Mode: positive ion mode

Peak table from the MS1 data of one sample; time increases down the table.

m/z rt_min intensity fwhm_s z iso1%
261.054 1.73 5.1e1 3 - -
103.962 1.73 2.5e1 13 - -
102.127 1.74 3.0e1 6 - -
380.839 1.75 4.1e1 14 - -
227.982 1.75 3.8e1 3 - -
126.967 1.75 2.2e1 5 - -
128.949 1.76 6.1e1 7 - -
223.061 1.76 3.6e1 9 - -
144.962 1.76 3.1e1 4 - -
377.840 1.76 2.7e1 10 - -
124.039 1.76 2.7e1 5 - -
339.816 1.76 2.4e1 16 - -
270.094 1.77 7.9e1 4 - -
147.939 1.77 6.6e1 3 - -
223.976 1.77 2.4e1 6 - -
384.836 1.78 3.6e1 5 - -
379.842 1.78 2.6e1 5 - -
161.967 1.78 2.4e1 10 - -
116.959 1.79 3.6e1 8 - -
413.019 1.79 2.3e1 5 - -
100.956 1.79 2.2e1 7 - -
185.977 1.80 5.2e1 5 - -
138.975 1.80 4.8e1 7 - -
125.965 1.80 3.9e1 14 - -
146.065 1.81 2.3e1 5 - -
285.975 1.82 3.5e1 4 - -
241.149 1.82 2.5e1 6 - -
216.982 1.83 4.1e1 5 - -
199.938 1.83 4.0e1 8 - -
418.851 1.83 3.1e1 5 - -
136.074 1.84 5.7e1 5 - -
189.956 1.84 4.2e1 7 - -
305.990 1.84 3.8e1 4 - -
165.053 1.84 9.9e1 7 - -
292.976 1.84 6.3e1 6 - -
307.075 1.84 4.9e1 4 - -
346.052 1.84 4.1e1 3 - -
308.082 1.84 4.0e1 3 - -
143.996 1.84 3.9e1 6 - -
290.976 1.84 3.5e1 4 - -
226.983 1.84 2.9e1 4 - -
308.970 1.84 2.6e1 4 - -
218.961 1.85 5.6e1 4 - -
407.996 1.85 5.1e1 4 - -
219.967 1.85 4.6e1 5 - -
189.953 1.85 4.1e1 4 - -
420.853 1.85 3.4e1 3 - -
149.023 1.86 2.8e1 6 - -
454.858 1.86 2.5e1 4 - -
318.061 1.87 4.8e1 6 - -
166.070 1.87 4.5e1 5 - -
138.976 1.88 5.6e1 4 - -
241.152 1.88 3.2e1 6 - -
379.845 1.88 2.4e1 11 - -
116.954 1.89 3.6e1 8 - -
146.954 1.89 2.7e1 9 - -
386.839 1.91 3.9e1 11 - -
126.968 1.91 2.9e1 5 - -
138.978 1.92 6.5e1 6 - -
268.100 1.93 5.8e1 4 - -
380.835 1.93 4.4e1 9 - -
384.835 1.93 3.5e1 6 - -
241.156 1.94 2.8e1 4 - -
121.063 1.94 2.7e1 7 - -
378.836 1.94 2.4e1 5 - -
192.052 1.95 6.4e1 4 - -
160.077 1.95 4.4e1 4 - -
177.054 1.95 4.2e1 15 - -
159.963 1.95 2.4e1 9 - -
372.109 1.96 5.8e1 3 - -
210.058 1.96 5.7e1 3 - -
505.988 1.96 5.2e1 4 - -
425.021 1.96 4.5e1 4 - -
383.840 1.99 4.4e1 3 - -
284.094 1.99 3.4e1 4 - -
201.973 1.99 2.8e1 15 - -
386.841 1.99 2.8e1 3 - -
147.049 1.99 2.3e1 7 - -
152.057 2.01 3.8e1 5 - -
155.966 2.01 2.4e1 12 - -
177.049 2.01 3.2e1 6 - -
103.962 2.01 2.3e1 31 - -
178.991 2.02 3.4e1 4 - -
147.938 2.03 7.4e1 17 - -
386.835 2.03 3.9e1 4 - -
135.970 2.03 2.3e1 5 - -
385.837 2.05 3.2e1 9 - -
185.985 2.06 2.9e1 8 - -
119.956 2.06 2.5e1 12 - -
139.987 2.06 9.1e1 21 - -
188.975 2.06 3.3e1 11 - -
144.964 2.07 3.2e1 10 - -
267.890 2.09 2.8e1 6 - -
142.987 2.11 6.0e1 11 - -
297.080 2.12 4.8e1 15 - -
385.840 2.12 3.7e1 4 - -
149.022 2.12 2.8e1 12 - -
388.836 2.12 2.4e1 11 - -
380.834 2.13 4.6e1 3 - -
261.141 2.13 2.3e1 4 - -
383.836 2.14 4.3e1 16 - -
124.037 2.14 2.2e1 3 - -
128.950 2.15 6.9e1 185 - -
382.836 2.15 5.5e1 30 - -
147.940 2.16 8.7e1 4 - -
125.965 2.16 5.9e1 17 - -
185.985 2.16 3.4e1 7 - -
149.025 2.16 2.5e1 10 - -
379.837 2.16 2.4e1 5 - -
298.851 2.16 2.3e1 3 - -
197.925 2.16 2.3e1 4 - -
245.926 2.17 5.6e1 5 - -
116.952 2.17 3.5e1 12 - -
284.956 2.17 2.4e1 3 - -
142.991 2.17 7.4e1 23 - -
130.966 2.17 5.3e1 30 - -
119.959 2.17 3.2e1 9 - -
240.924 2.17 3.1e1 3 - -
163.987 2.17 3.0e1 4 - -
124.981 2.17 2.7e1 5 - -
286.927 2.17 2.6e1 4 - -
112.015 2.18 8.9e1 5 - -
380.839 2.18 4.4e1 8 - -
385.834 2.18 3.4e1 8 - -
378.840 2.18 2.5e1 9 - -
381.836 2.19 3.3e1 18 - -
388.839 2.19 2.6e1 4 - -
154.965 2.20 8.9e1 94 - -
254.159 2.20 5.7e1 5 - -
223.984 2.20 2.3e1 11 - -
139.986 2.21 9.1e1 72 - -
182.962 2.21 7.9e1 16 - -
297.075 2.21 5.3e1 4 - -
178.989 2.21 3.9e1 32 - -
118.956 2.21 2.8e1 5 - -
341.813 2.21 2.3e1 7 - -
161.968 2.21 2.2e1 11 - -
142.987 2.22 6.7e1 5 - -
126.966 2.22 3.1e1 37 - -
100.956 2.22 2.3e1 6 - -
125.964 2.23 5.4e1 17 - -
386.833 2.23 3.6e1 7 - -
140.952 2.23 6.8e1 35 - -
144.962 2.24 2.7e1 5 - -
323.057 2.24 2.6e1 3 - -
286.135 2.25 8.4e1 7 - -
380.832 2.25 3.9e1 13 - -
111.016 2.25 2.8e1 9 - -
155.971 2.25 2.7e1 7 - -
379.834 2.27 2.7e1 10 - -
325.132 2.28 2.3e1 3 - -
138.978 2.28 8.8e1 25 - -
149.021 2.28 3.0e1 5 - -
439.061 2.30 4.9e1 4 - -
245.986 2.30 3.3e1 8 - -
148.060 2.30 3.0e1 8 - -
182.962 2.31 7.4e1 13 - -
262.987 2.31 4.8e1 5 - -
101.041 2.31 3.4e1 6 - -
131.010 2.32 7.3e1 5 - -
168.043 2.32 5.9e1 6 1 16
290.978 2.32 2.6e1 6 - -
129.036 2.33 6.9e1 5 - -
249.980 2.33 5.7e1 5 1 18
184.015 2.33 5.7e1 5 - -
130.965 2.33 5.4e1 24 - -
180.017 2.33 4.6e1 4 - -
174.017 2.33 3.7e1 3 - -
166.003 2.33 3.0e1 7 - -
290.984 2.34 3.6e1 7 - -
122.006 2.34 3.0e1 5 - -
132.007 2.34 2.7e1 6 - -
209.041 2.34 6.3e1 3 - -
180.063 2.34 4.4e1 4 - -
114.960 2.35 7.5e1 7 - -
178.991 2.35 3.4e1 3 - -
185.988 2.35 2.9e1 5 - -
164.071 2.35 2.7e1 3 - -
144.968 2.36 2.7e1 5 - -
100.960 2.37 3.0e1 18 - -
377.838 2.37 2.8e1 6 - -
108.961 2.37 2.3e1 27 - -
382.836 2.38 4.9e1 10 - -
101.506 2.38 4.4e1 32 - -
381.829 2.38 3.5e1 5 - -
188.972 2.38 3.1e1 5 - -
147.936 2.41 5.8e1 6 - -
177.052 2.41 3.8e1 21 - -
159.963 2.41 2.4e1 11 - -
112.956 2.41 2.3e1 15 - -
297.073 2.42 3.9e1 5 - -
177.054 2.42 3.6e1 4 - -
384.837 2.43 3.7e1 4 - -
266.144 2.44 3.6e1 4 - -
378.835 2.45 2.4e1 3 - -
535.962 2.46 2.9e1 9 - -
552.968 2.46 2.8e1 6 - -
297.078 2.47 4.0e1 3 - -
526.968 2.48 2.7e1 7 - -
131.048 2.49 6.1e1 3 - -
178.046 2.50 4.1e1 5 - -
451.989 2.50 2.5e1 8 - -
417.115 2.50 2.7e1 4 - -
538.962 2.51 4.5e1 8 - -
119.960 2.51 2.9e1 15 - -
532.956 2.51 2.8e1 8 - -
371.090 2.51 2.3e1 11 - -
524.971 2.52 8.4e1 8 - -
519.967 2.52 6.9e1 7 - -
538.970 2.52 5.3e1 5 - -
291.109 2.52 3.4e1 5 - -
536.964 2.53 9.3e1 5 - -
145.050 2.53 3.8e1 11 - -
401.093 2.53 3.6e1 9 - -
321.987 2.53 2.8e1 2 - -
219.023 2.53 2.5e1 5 - -
205.042 2.53 2.3e1 8 - -
399.083 2.54 3.3e1 6 - -
135.970 2.54 2.7e1 27 - -
381.843 2.55 3.6e1 4 - -
341.808 2.56 2.4e1 5 - -
116.949 2.56 2.4e1 4 - -
297.079 2.56 4.9e1 14 - -
383.835 2.56 4.8e1 5 - -
125.961 2.56 4.4e1 3 - -
177.054 2.56 4.2e1 8 - -
271.881 2.56 3.9e1 4 - -
116.968 2.56 2.5e1 8 - -
298.851 2.56 2.4e1 5 - -
435.013 2.57 4.5e1 5 - -
432.854 2.57 3.2e1 6 - -
265.993 2.58 6.8e1 3 - -
384.007 2.58 3.8e1 4 - -
281.048 2.58 3.3e1 28 - -
151.035 2.58 2.5e1 4 - -
433.025 2.59 8.6e1 4 - -
161.061 2.59 3.7e1 4 - -
178.087 2.60 6.6e1 3 - -
380.836 2.60 4.5e1 18 - -
381.833 2.61 3.3e1 11 - -
377.847 2.62 2.6e1 6 - -
108.961 2.64 2.8e1 42 - -
144.965 2.64 2.3e1 4 - -
182.963 2.66 7.5e1 19 - -
309.979 2.66 4.2e1 4 - -
307.970 2.66 3.1e1 3 - -
111.016 2.66 2.7e1 13 - -
379.839 2.67 2.6e1 5 - -
114.958 2.67 6.5e1 28 - -
116.961 2.67 4.1e1 7 - -
272.055 2.67 2.5e1 6 - -
179.032 2.68 6.7e1 3 - -
130.965 2.68 5.2e1 3 - -
158.077 2.68 2.3e1 7 - -
206.042 2.69 7.4e1 3 - -
185.987 2.69 2.8e1 6 - -
149.932 2.70 5.6e1 60 - -
471.098 2.72 5.9e1 4 - -
383.833 2.72 4.8e1 10 - -
380.839 2.72 4.6e1 5 - -
267.895 2.72 2.5e1 4 - -
341.124 2.72 2.2e1 3 - -
177.052 2.73 3.7e1 13 - -
385.839 2.73 3.2e1 13 - -
102.091 2.74 2.5e1 12 - -
112.014 2.74 2.4e1 3 - -
153.959 2.76 2.6e1 12 - -
111.018 2.77 4.1e1 6 - -
238.091 2.78 7.9e1 4 - -
453.041 2.78 3.4e1 4 - -
220.080 2.79 8.4e1 4 - -
188.108 2.79 7.4e1 3 - -
294.013 2.79 6.9e1 5 - -
400.136 2.79 5.5e1 4 - -
355.111 2.79 5.4e1 3 - -
537.011 2.79 4.8e1 2 - -
534.017 2.79 4.6e1 3 - -
249.999 2.79 3.9e1 4 - -
453.049 2.79 3.9e1 4 - -
456.057 2.79 3.8e1 3 - -
281.045 2.79 3.6e1 9 - -
384.834 2.80 5.7e1 24 - -
540.016 2.80 3.9e1 3 - -
297.079 2.81 4.4e1 17 - -
185.986 2.81 2.4e1 3 - -
385.833 2.82 3.4e1 12 - -
100.955 2.83 2.6e1 5 - -
149.934 2.83 5.3e1 3 - -
380.834 2.83 4.1e1 15 - -
155.968 2.84 2.3e1 15 - -
381.833 2.86 3.5e1 7 - -
572.085 2.87 3.9e1 4 - -
133.929 2.89 2.4e1 7 - -
161.969 2.89 2.4e1 7 - -
182.961 2.89 6.2e1 18 - -
382.837 2.89 3.9e1 4 - -
116.953 2.90 2.7e1 5 - -
298.856 2.90 2.3e1 4 - -
285.984 2.91 6.7e1 2 - -
201.970 2.91 3.1e1 7 - -
130.063 2.91 2.9e1 3 - -
379.831 2.91 2.4e1 4 - -
300.856 2.91 2.2e1 5 - -
157.974 2.92 5.5e1 4 - -
248.965 2.92 4.3e1 4 - -
386.838 2.92 3.9e1 26 - -
289.989 2.93 7.0e1 4 - -
377.842 2.93 2.6e1 12 - -
130.966 2.95 4.7e1 15 - -
313.898 2.95 2.2e1 12 - -
378.836 2.96 2.5e1 5 - -
140.951 2.97 8.4e1 35 - -
298.088 2.97 4.6e1 5 - -
135.968 2.97 2.5e1 17 - -
385.838 2.98 3.1e1 4 - -
382.833 2.99 3.9e1 4 - -
125.964 3.00 5.9e1 32 - -
178.037 3.00 3.1e1 5 - -
155.970 3.00 2.6e1 3 - -
114.960 3.01 5.6e1 4 - -
379.843 3.01 2.5e1 6 - -
124.957 3.01 2.4e1 15 - -
281.048 3.02 3.3e1 6 - -
383.840 3.04 4.4e1 10 - -
495.969 3.04 4.1e1 5 - -
493.965 3.05 6.6e1 6 - -
481.968 3.05 2.8e1 4 - -
480.981 3.05 2.2e1 3 - -
495.961 3.05 3.9e1 4 - -
475.980 3.05 3.6e1 4 - -
162.040 3.05 3.1e1 3 - -
388.843 3.05 2.6e1 4 - -
398.023 3.05 2.5e1 3 - -
381.834 3.05 2.4e1 9 - -
342.104 3.05 2.3e1 5 - -
147.935 3.06 6.3e1 5 - -
180.046 3.06 2.6e1 5 - -
142.989 3.07 5.2e1 25 - -
383.061 3.07 3.3e1 3 - -
237.021 3.07 2.8e1 4 - -
191.029 3.08 5.2e1 3 - -
119.959 3.08 3.8e1 28 - -
135.970 3.09 2.4e1 18 - -
182.961 3.10 6.9e1 16 - -
149.022 3.10 3.6e1 39 - -
100.958 3.10 3.0e1 18 - -
339.812 3.10 2.6e1 4 - -
383.835 3.11 3.6e1 6 - -
386.833 3.11 3.3e1 6 - -
155.970 3.11 2.3e1 13 - -
390.994 3.12 3.0e1 3 - -
388.996 3.13 6.8e1 2 - -
427.046 3.13 4.5e1 3 - -
386.013 3.13 3.6e1 3 - -
629.058 3.13 3.3e1 3 - -
146.060 3.14 4.3e1 5 - -
209.091 3.15 7.8e1 4 - -
192.062 3.15 6.1e1 4 - -
413.136 3.15 4.8e1 3 - -
191.033 3.16 6.8e1 4 - -
297.078 3.16 4.3e1 8 - -
353.079 3.16 3.9e1 3 - -
447.015 3.16 3.5e1 4 - -
385.836 3.16 2.8e1 4 - -
445.020 3.16 5.2e1 3 - -
140.047 3.16 3.7e1 3 - -
382.831 3.17 4.5e1 10 - -
307.164 3.18 3.9e1 3 - -
131.047 3.21 8.5e1 3 1 11
163.074 3.21 8.0e1 4 - -
365.111 3.21 3.7e1 3 - -
112.015 3.21 3.4e1 5 - -
180.075 3.21 3.2e1 4 - -
278.029 3.21 1.0e2 3 - -
156.986 3.21 2.3e1 5 - -
133.974 3.23 5.6e1 86 - -
380.837 3.23 4.6e1 18 - -
116.959 3.23 4.5e1 4 - -
281.045 3.24 2.7e1 4 - -
137.963 3.25 6.4e1 72 - -
133.929 3.25 2.3e1 6 - -
108.963 3.25 2.3e1 5 - -
138.979 3.26 9.1e1 5 - -
147.936 3.26 6.3e1 12 - -
177.049 3.26 3.5e1 11 - -
112.959 3.26 2.2e1 3 - -
176.951 3.26 2.2e1 2 - -
116.954 3.27 2.6e1 6 - -
279.130 3.27 4.2e1 3 - -
126.966 3.27 2.8e1 28 - -
155.968 3.27 2.4e1 6 - -
385.039 3.28 8.6e1 3 - -
264.012 3.28 4.5e1 2 - -
100.954 3.28 2.9e1 8 - -
188.973 3.28 2.8e1 4 - -
108.959 3.28 2.4e1 8 - -
281.049 3.29 2.8e1 7 - -
297.073 3.29 2.7e1 4 - -
124.958 3.29 2.7e1 5 - -
149.022 3.31 3.1e1 20 - -
